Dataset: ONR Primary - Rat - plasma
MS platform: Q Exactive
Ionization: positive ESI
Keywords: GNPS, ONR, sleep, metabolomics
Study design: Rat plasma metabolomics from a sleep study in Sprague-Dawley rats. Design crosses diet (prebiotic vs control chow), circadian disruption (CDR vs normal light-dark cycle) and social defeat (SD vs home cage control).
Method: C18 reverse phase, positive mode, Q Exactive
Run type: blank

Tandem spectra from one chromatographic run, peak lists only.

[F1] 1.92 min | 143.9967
84.9598	100
122.0192	60
120.0235	42
102.9702	22
97.0076	17
120.9809	13

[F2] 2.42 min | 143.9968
122.0192	100
84.9598	98
120.0236	71
97.0076	23
102.9703	22
120.9807	13
121.9663	8
78.9972	5

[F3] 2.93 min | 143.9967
122.0191	100
84.9598	81
120.0235	70
97.0076	27
102.9702	18
121.9659	12
120.9806	9
79.0181	9
88.0232	6
60.9580	5

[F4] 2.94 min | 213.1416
149.9404	100
131.9296	41
213.1420	38
145.0425	18
129.0474	15
88.0758	14
90.9032	9
84.9597	7
195.1315	7
167.9511	7

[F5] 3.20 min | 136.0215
136.0216	100
121.0887	4
91.0541	3
76.9285	1

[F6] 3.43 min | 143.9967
122.0191	100
84.9597	64
120.0235	57
97.0076	21
102.9701	15
121.9660	14
79.0179	9
120.9807	7
60.9580	4

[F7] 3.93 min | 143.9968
122.0191	100
84.9597	62
120.0235	53
97.0076	28
102.9702	16
121.9662	14
88.0232	11
79.0179	10
120.9807	9
60.9580	7

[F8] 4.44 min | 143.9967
122.0191	100
84.9598	59
120.0236	46
121.9661	24
97.0077	23
79.0180	22
102.9701	14
88.0233	11
120.9808	8
60.9580	6

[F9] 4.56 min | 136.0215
136.0214	100
121.0885	4
91.0541	3
107.0492	2
108.0805	2
93.0696	2

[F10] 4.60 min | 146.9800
123.9644	100
124.0150	47
64.9276	23
122.0190	16
142.0257	6
105.9536	5
130.0290	5
123.0226	4
93.0914	4

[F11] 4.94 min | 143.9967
121.9660	100
122.0191	95
84.9597	55
120.0236	30
97.0075	16
79.0179	15
62.9294	15
102.9702	11
88.0232	11
103.9554	9

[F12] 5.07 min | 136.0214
136.0214	100
107.0491	4
93.0697	4
121.0884	3
70.9421	2
107.0847	2
76.9278	2
93.0477	1
133.9973	1

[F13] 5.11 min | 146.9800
123.9642	100
124.0150	24
64.9275	18
105.9536	10

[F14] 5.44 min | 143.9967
121.9661	100
122.0191	99
84.9597	59
79.0180	30
120.0233	22
88.0232	18
62.9294	16
97.0075	13
102.9700	11
103.9555	11

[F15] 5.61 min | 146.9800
123.9643	100
124.0146	28
64.9275	23
105.9535	10
122.0188	5
121.9656	4

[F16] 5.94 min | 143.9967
121.9661	100
122.0191	49
79.0180	34
84.9597	33
88.0232	23
62.9294	17
120.0235	16
102.9701	12
120.9647	11
103.9555	9

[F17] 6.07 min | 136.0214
136.0214	100
121.0885	2
107.0856	2
91.0541	2
70.9418	2
80.9335	1
79.8840	1

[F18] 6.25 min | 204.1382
113.9636	100
131.9742	55
204.1383	47
154.9903	9
72.9374	9

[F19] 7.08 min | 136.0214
136.0215	100
121.0885	3
70.9420	2
79.0545	2
95.0858	2
68.0979	1
107.0854	1
94.0649	1
60.9366	1
98.9133	1

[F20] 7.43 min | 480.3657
480.3654	100
292.2239	29
258.0074	10
355.7208	8
178.8730	8
249.2171	7
281.2336	7
77.8826	6
56.9961	6
55.9787	6

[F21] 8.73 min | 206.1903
206.1904	100
115.9640	33
133.9746	14
113.9637	6
184.0018	4
80.9480	4
131.9745	3
165.9910	3
121.0885	2
156.9907	2

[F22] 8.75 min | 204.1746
113.9637	100
204.1746	89
131.9742	50
72.9374	9
154.9902	8
112.9667	6

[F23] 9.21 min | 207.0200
115.9640	100
133.9745	33
184.0016	11
165.9909	6
116.9720	5

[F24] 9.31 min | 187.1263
88.0215	100
122.9644	100
145.9801	19
83.0858	12
154.9529	11
116.1064	9
155.0042	8
50.0622	7

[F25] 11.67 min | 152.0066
88.0041	100
97.0096	82
115.9640	23
111.0203	22
100.0137	12
133.9746	11
138.9795	7
78.9992	7
89.0020	6
98.0070	6

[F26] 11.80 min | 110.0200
87.0041	100
69.0450	12
96.0093	11
77.9989	7
88.0042	6
93.0447	5
70.0655	4

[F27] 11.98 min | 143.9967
121.9661	100
84.9598	96
122.0192	72
79.0180	61
88.0232	48
102.9702	26
120.9649	25
120.0236	20
62.9294	20
120.9804	13

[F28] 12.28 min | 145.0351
122.0191	100
121.9661	32
97.0075	10
84.9597	9
62.9295	6
